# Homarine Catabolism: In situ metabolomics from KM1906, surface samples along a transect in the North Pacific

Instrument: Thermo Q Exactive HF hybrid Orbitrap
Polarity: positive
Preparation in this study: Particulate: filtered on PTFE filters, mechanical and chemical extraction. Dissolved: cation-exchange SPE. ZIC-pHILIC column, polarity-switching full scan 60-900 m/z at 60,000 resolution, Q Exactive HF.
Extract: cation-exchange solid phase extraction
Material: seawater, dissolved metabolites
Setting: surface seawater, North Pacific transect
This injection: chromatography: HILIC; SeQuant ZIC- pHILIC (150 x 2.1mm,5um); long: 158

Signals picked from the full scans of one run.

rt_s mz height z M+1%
31 268.155 1.5e4 - -
34 227.354 1.9e4 - -
34 185.184 1.8e4 - -
35 234.918 2.5e4 - -
35 256.059 2.2e4 - -
35 399.395 2.0e4 - -
35 371.327 1.7e4 - -
35 208.191 1.7e4 - -
35 202.144 1.6e4 - -
35 288.253 1.6e4 - -
35 394.353 1.4e4 - -
36 141.114 7.6e4 - -
36 438.379 2.0e4 - -
36 193.095 1.6e4 - -
37 246.243 1.9e4 - -
38 188.128 1.7e4 - -
39 355.369 1.8e4 - -
39 239.128 1.8e4 - -
40 243.055 3.1e4 - -
41 475.298 2.2e4 - -
41 170.118 1.7e4 - -
43 258.086 1.6e4 - -
44 183.030 2.4e4 - -
44 198.149 1.6e4 - -
45 71.050 1.9e4 - -
45 270.038 1.7e4 - -
45 149.014 1.5e4 - -
45 262.238 1.4e4 - -
46 478.865 2.3e4 - -
46 246.243 1.7e4 - -
47 166.050 1.6e4 - -
47 108.045 1.6e4 - -
47 377.244 1.5e4 - -
48 401.887 1.8e4 - -
48 215.164 1.7e4 - -
48 456.883 1.5e4 - -
48 264.160 1.5e4 - -
49 310.061 1.5e4 - -
51 227.346 1.8e4 - -
53 77.039 2.3e4 - -
